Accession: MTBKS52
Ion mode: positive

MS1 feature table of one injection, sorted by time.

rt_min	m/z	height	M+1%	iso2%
15.24	245.876	4.3e1	-	-
15.24	522.456	4.1e1	-	-
15.24	586.484	2.7e1	-	-
15.24	549.471	1.8e1	-	-
15.24	629.536	1.7e1	-	-
15.24	511.365	9.1e0	-	-
15.25	550.498	5.1e1	-	-
15.25	582.552	3.0e1	-	-
15.25	103.960	2.6e1	-	-
15.25	631.529	2.1e1	-	-
15.25	670.573	1.6e1	-	-
15.25	702.623	1.5e1	-	-
15.25	105.961	1.2e1	-	-
15.25	594.550	3.5e1	-	-
15.25	576.504	3.4e1	-	-
15.25	101.970	2.4e1	-	-
15.25	672.571	2.2e1	-	-
15.25	137.969	1.6e1	-	-
15.25	677.628	1.4e1	-	-
15.26	550.481	4.4e1	-	-
15.26	604.535	4.1e1	-	-
15.26	223.983	3.5e1	-	-
15.26	508.447	3.3e1	-	-
15.26	114.019	2.7e1	-	-
15.26	630.546	2.3e1	-	-
15.26	124.089	1.0e1	-	-
15.27	182.962	5.6e1	-	-
15.27	314.266	2.8e1	-	-
15.27	100.962	2.5e1	-	-
15.27	110.022	2.2e1	-	-
15.27	581.539	1.8e1	-	-
15.27	504.409	1.7e1	-	-
15.28	608.555	4.7e1	-	-
15.28	101.511	4.4e1	-	-
15.28	496.454	3.8e1	-	-
15.28	138.983	3.6e1	-	-
15.28	113.969	1.6e1	-	-
15.28	468.419	1.5e1	-	-
15.28	102.514	1.1e1	-	-
15.29	538.488	4.2e1	-	-
15.29	676.621	2.4e1	-	-
15.29	829.423	2.2e1	-	-
15.29	605.532	1.7e1	-	-
15.29	479.427	1.2e1	-	-
15.29	124.974	1.2e1	-	-
15.29	229.132	9.1e0	-	-
15.30	165.987	5.6e1	-	-
15.30	510.463	4.1e1	-	-
15.30	622.573	3.7e1	-	-
15.30	494.768	3.0e1	-	-
15.30	526.492	3.0e1	-	-
15.30	146.984	2.4e1	-	-
15.30	167.984	1.6e1	-	-
15.30	587.480	1.5e1	-	-
15.30	102.132	1.4e1	-	-
15.30	615.517	1.3e1	-	-
15.30	441.261	1.2e1	-	-
15.31	145.959	5.5e1	-	-
15.31	427.278	5.2e1	-	-
15.31	548.473	3.5e1	-	-
15.31	494.419	3.1e1	-	-
15.31	102.095	9.2e0	-	-
15.31	112.280	7.1e0	-	-
15.31	620.559	4.2e1	-	-
15.31	522.471	3.7e1	-	-
15.31	650.591	3.3e1	-	-
15.31	574.489	3.2e1	-	-
15.31	286.896	2.2e1	-	-
15.31	484.456	2.0e1	-	-
15.31	467.249	2.0e1	-	-
15.31	547.462	1.4e1	-	-
15.31	182.190	1.1e1	-	-
15.31	136.024	1.0e1	-	-
15.32	566.513	3.8e1	-	-
15.32	100.965	2.5e1	-	-
15.32	553.506	2.4e1	-	-
15.32	658.570	2.1e1	-	-
15.32	525.477	1.9e1	-	-
15.32	555.525	1.6e1	-	-
15.32	590.208	8.1e0	-	-
15.33	548.464	4.4e1	-	-
15.33	564.503	4.3e1	-	-
15.33	590.518	4.1e1	-	-
15.33	245.871	3.6e1	-	-
15.33	622.581	3.6e1	-	-
15.33	644.559	2.7e1	-	-
15.33	549.484	1.8e1	-	-
15.33	111.908	7.7e0	-	-
15.34	636.590	3.6e1	-	-
15.35	575.486	2.1e1	-	-
15.35	559.336	1.6e1	-	-
15.35	583.547	1.6e1	-	-
15.35	183.966	1.2e1	-	-
15.35	399.276	1.1e1	-	-
15.36	562.494	4.3e1	-	-
15.36	561.081	2.9e1	-	-
15.36	565.513	2.8e1	-	-
15.36	413.251	2.7e1	-	-
15.36	589.507	1.9e1	-	-
15.36	511.464	1.9e1	-	-
15.36	301.130	1.7e1	-	-
15.36	605.521	1.5e1	-	-
15.36	569.536	1.1e1	-	-
15.36	146.980	2.9e1	-	-
15.36	670.577	2.2e1	-	-
15.36	716.645	1.5e1	-	-
15.37	453.752	4.5e1	-	-
15.37	576.499	4.4e1	-	-
15.37	602.522	3.1e1	-	-
15.37	520.443	2.9e1	-	-
15.37	644.545	2.4e1	-	-
15.37	633.367	1.6e1	-	-
15.37	256.911	1.4e1	-	-
15.37	539.147	1.1e1	-	-
15.38	536.477	5.6e1	-	-
15.38	594.550	4.8e1	-	-
15.38	552.503	4.1e1	-	-
15.38	529.214	3.6e1	-	-
15.38	450.352	3.4e1	-	-
15.38	560.470	2.8e1	-	-
15.38	284.899	2.8e1	-	-
15.38	558.462	1.7e1	-	-
15.38	124.968	1.2e1	-	-
15.38	494.360	9.1e0	-	-
15.39	101.514	3.1e1	-	-
15.39	572.476	3.0e1	-	-
15.39	611.580	2.5e1	-	-
15.39	579.522	2.1e1	-	-
15.40	529.221	3.7e1	-	-
15.40	515.322	2.4e1	-	-
15.40	579.512	2.3e1	-	-
15.40	480.408	1.9e1	-	-
15.41	592.536	4.6e1	-	-
15.41	588.495	3.1e1	-	-
15.41	638.602	3.0e1	-	-
15.41	595.545	2.2e1	-	-
15.41	498.465	2.1e1	-	-
15.41	301.132	1.5e1	-	-
15.42	620.556	4.7e1	-	-
15.42	646.571	3.7e1	-	-
15.42	453.759	3.7e1	-	-
15.42	496.443	2.9e1	-	-
15.42	676.615	2.5e1	-	-
15.42	556.543	2.1e1	-	-
15.42	521.450	1.8e1	-	-
15.42	501.327	1.6e1	-	-
15.42	578.522	5.1e1	-	-
15.42	540.505	4.5e1	-	-
15.42	524.478	4.1e1	-	-
15.42	582.548	3.5e1	-	-
15.42	660.589	3.2e1	-	-
15.42	539.487	3.1e1	-	-
15.42	686.581	2.2e1	-	-
15.43	512.479	3.5e1	-	-
15.43	600.489	3.3e1	-	-
15.43	158.964	2.2e1	-	-
15.43	702.634	2.0e1	-	-
15.43	113.518	1.7e1	-	-
15.43	136.025	1.0e1	-	-
15.44	560.487	3.5e1	-	-
15.44	146.981	2.4e1	-	-
15.45	608.564	4.3e1	-	-
15.45	427.272	4.1e1	-	-
15.45	534.458	3.4e1	-	-
15.45	223.981	3.1e1	-	-
15.45	728.639	1.5e1	-	-
15.46	590.519	4.8e1	-	-
15.46	522.465	4.2e1	-	-
15.46	529.207	2.8e1	-	-
15.46	494.439	2.2e1	-	-
15.46	544.435	2.0e1	-	-
15.46	103.962	1.4e1	-	-
15.47	630.544	2.9e1	-	-
15.47	649.594	2.4e1	-	-
15.47	690.622	2.3e1	-	-
15.47	688.609	2.0e1	-	-
15.47	187.980	8.1e0	-	-
15.47	245.875	3.3e1	-	-
15.47	672.582	3.3e1	-	-
15.47	114.019	3.0e1	-	-
15.48	574.487	3.8e1	-	-
15.48	582.539	3.4e1	-	-
15.48	677.615	1.6e1	-	-
15.49	596.561	3.9e1	-	-
15.49	638.615	3.4e1	-	-
15.49	534.465	3.3e1	-	-
15.49	700.632	1.7e1	-	-
15.49	156.993	1.5e1	-	-
15.49	112.973	1.0e1	-	-
15.50	537.484	3.0e1	-	-
15.50	520.438	2.5e1	-	-
15.50	182.184	1.4e1	-	-
15.50	691.601	1.2e1	-	-
15.51	524.486	4.6e1	-	-
15.51	567.521	2.7e1	-	-
15.51	546.460	2.6e1	-	-
15.51	694.639	2.0e1	-	-
15.51	481.425	1.4e1	-	-
15.52	532.434	2.4e1	-	-
15.52	623.571	2.1e1	-	-
15.52	629.143	1.0e1	-	-
15.52	451.765	9.1e0	-	-
15.53	606.539	5.0e1	-	-
15.53	510.470	3.6e1	-	-
15.53	551.497	3.0e1	-	-
15.53	610.574	4.9e1	41	-
15.53	569.532	2.3e1	-	-
15.53	441.267	2.3e1	-	-
15.53	553.510	2.2e1	-	-
15.53	686.585	2.2e1	-	-
15.53	547.461	2.0e1	-	-
15.53	661.606	1.8e1	-	-
15.53	758.494	1.6e1	-	-
15.54	604.532	5.2e1	-	-
15.54	636.585	4.4e1	-	-
15.54	138.981	1.9e1	-	-
15.54	513.483	1.4e1	-	-
15.55	594.550	4.6e1	-	-
15.55	635.587	2.6e1	-	-
15.55	535.469	2.4e1	-	-
15.55	586.483	2.1e1	-	-
15.55	710.602	1.3e1	-	-
15.55	722.719	9.1e0	-	-
15.55	729.650	9.1e0	-	-
15.56	565.507	3.4e1	-	-
15.56	676.624	3.1e1	-	-
15.56	124.965	1.5e1	-	-
15.57	512.486	3.0e1	-	-
15.57	537.477	2.7e1	-	-
15.57	575.500	2.4e1	-	-
15.58	182.962	4.5e1	-	-
15.58	624.571	3.7e1	-	-
15.58	457.282	2.1e1	-	-
15.58	482.440	2.0e1	-	-
15.58	521.438	1.4e1	-	-
15.58	703.639	1.4e1	-	-
15.58	629.528	1.3e1	-	-
15.58	564.508	5.6e1	-	-
15.58	674.593	3.8e1	-	-
15.58	630.556	3.8e1	-	-
15.58	616.531	3.5e1	-	-
15.58	453.750	3.2e1	-	-
15.58	551.487	3.1e1	-	-
15.58	498.470	2.8e1	46	-
15.58	589.504	2.3e1	-	-
15.58	595.558	2.2e1	-	-
15.58	514.504	1.9e1	-	-
15.58	712.587	1.4e1	-	-
15.59	548.475	4.5e1	54	-
15.59	102.131	1.9e1	-	-
15.60	596.556	4.9e1	-	-
15.60	639.611	1.6e1	-	-
15.60	117.963	1.6e1	-	-
15.61	662.605	3.7e1	-	-
15.61	588.498	3.7e1	-	-
15.61	508.455	3.1e1	-	-
15.61	542.526	3.0e1	-	-
15.61	532.444	3.0e1	-	-
15.61	704.646	2.1e1	-	-
15.61	494.770	2.1e1	-	-
15.61	138.984	1.9e1	-	-
15.61	518.428	1.8e1	-	-
15.61	705.417	1.3e1	-	-
15.61	419.285	1.0e1	-	-
15.62	524.475	5.0e1	-	-
15.62	554.522	4.7e1	-	-
15.62	522.464	4.1e1	-	-
15.62	510.458	3.7e1	-	-
15.62	526.491	3.6e1	-	-
15.62	676.601	3.3e1	-	-
15.62	245.879	2.6e1	-	-
15.62	573.456	2.0e1	-	-
15.62	443.305	1.1e1	-	-
15.63	634.570	5.3e1	-	-
15.63	576.506	5.0e1	-	-
15.63	630.545	4.2e1	-	-
15.63	581.533	3.0e1	-	-
15.63	553.499	2.6e1	-	-
15.63	647.575	2.0e1	-	-
15.63	514.490	1.8e1	-	-
15.64	165.992	4.1e1	-	-
15.64	581.543	2.9e1	-	-
15.64	529.215	2.3e1	-	-
15.64	100.964	1.5e1	-	-
15.64	456.427	1.4e1	-	-
15.64	406.309	5.2e1	-	-
15.64	338.327	4.6e1	-	-
15.64	658.581	4.3e1	-	-
15.64	599.352	2.8e1	-	-
15.64	498.459	2.3e1	-	-
15.64	523.459	2.1e1	-	-
15.65	562.487	4.9e1	-	-
15.65	675.618	2.1e1	-	-
15.65	223.987	2.0e1	-	-
15.65	626.611	1.8e1	-	-
15.66	636.600	4.7e1	-	-
15.66	692.627	3.5e1	-	-
15.66	577.504	3.0e1	-	-
15.66	546.455	2.7e1	-	-
15.66	186.139	1.2e1	-	-
15.66	559.332	1.0e1	-	-
15.67	637.589	3.0e1	-	-
15.68	590.511	5.1e1	-	-
15.68	646.574	4.6e1	-	-
15.68	605.540	3.4e1	-	-
15.68	508.449	3.2e1	-	-
15.68	651.608	3.2e1	-	-
15.68	623.564	2.9e1	-	-
15.68	686.598	2.6e1	-	-
15.68	665.619	2.2e1	-	-
15.68	718.643	2.0e1	-	-
15.68	215.118	1.8e1	-	-
15.68	102.094	1.6e1	-	-
15.68	492.415	1.5e1	-	-
15.69	602.513	5.0e1	-	-
15.69	579.519	3.6e1	-	-
15.69	101.972	1.2e1	-	-
15.69	712.630	1.2e1	-	-
15.69	105.960	1.0e1	-	-
15.69	621.572	3.4e1	-	-
15.69	688.605	3.4e1	-	-
15.69	659.567	2.7e1	-	-
15.69	670.557	2.4e1	-	-
15.70	568.537	5.5e1	-	-
15.70	610.572	4.7e1	-	-
15.70	565.499	3.5e1	-	-
15.70	591.519	3.4e1	-	-
15.70	607.553	3.4e1	-	-
15.70	101.015	2.5e1	-	-
15.70	229.129	1.8e1	-	-
15.70	671.570	1.8e1	-	-
15.70	483.440	1.2e1	-	-
15.71	624.583	5.3e1	-	-
15.71	553.509	3.9e1	-	-
15.71	660.587	3.5e1	-	-
15.71	640.555	3.3e1	-	-
15.71	614.503	3.0e1	-	-
15.72	510.460	5.1e1	-	-
15.72	588.512	4.3e1	-	-
15.72	534.456	3.3e1	-	-
15.72	704.645	2.4e1	-	-
15.72	654.550	2.2e1	-	-
15.72	470.441	1.8e1	-	-
15.73	548.469	3.7e1	-	-
15.73	427.279	1.8e1	-	-
15.73	103.963	1.8e1	-	-
15.73	732.655	1.7e1	-	-
15.73	746.673	1.6e1	-	-
15.73	742.664	1.4e1	-	-
15.74	623.572	2.7e1	-	-
15.74	407.293	1.9e1	-	-
15.75	676.613	3.7e1	-	-
15.75	165.990	2.6e1	-	-
15.75	569.534	2.5e1	-	-
15.75	632.546	4.4e1	-	-
15.75	649.587	3.1e1	-	-
15.75	611.574	2.2e1	-	-
15.75	100.962	1.9e1	-	-
15.75	598.604	1.8e1	-	-
15.75	244.881	1.1e1	-	-
15.76	536.473	5.5e1	-	-
15.76	634.583	5.3e1	-	-
15.76	574.494	3.7e1	-	-
15.76	182.962	3.5e1	-	-
15.76	537.483	3.3e1	-	-
15.76	642.527	3.3e1	-	-
15.76	635.559	3.2e1	-	-
15.76	471.302	1.9e1	-	-
15.76	535.460	1.8e1	-	-
15.77	596.554	5.1e1	-	-
15.77	600.495	3.8e1	-	-
15.77	522.463	3.8e1	-	-
15.77	525.480	2.3e1	-	-
15.77	453.745	2.0e1	-	-
15.77	494.779	1.5e1	-	-
15.77	641.529	1.4e1	-	-
15.78	602.514	4.7e1	-	-
15.78	541.515	2.8e1	-	-
15.78	539.487	2.5e1	-	-
15.78	712.605	1.8e1	-	-
15.78	518.437	1.6e1	-	-
15.78	758.517	1.1e1	-	-
15.78	185.107	9.1e0	-	-
15.79	636.591	5.2e1	-	-
15.79	243.881	4.4e1	-	-
15.79	512.479	4.1e1	-	-
15.79	186.983	3.8e1	-	-
15.79	603.521	3.3e1	-	-
15.79	605.525	3.3e1	-	-
15.79	496.449	2.9e1	-	-
15.79	572.469	2.5e1	-	-
15.79	583.555	2.0e1	-	-
15.79	103.961	1.8e1	-	-
15.79	654.639	1.3e1	-	-
15.80	637.582	3.2e1	-	-
15.80	573.360	2.8e1	-	-
15.80	498.470	2.7e1	-	-
15.80	167.986	1.3e1	-	-
15.80	754.661	1.2e1	-	-
15.80	596.566	4.6e1	56	-
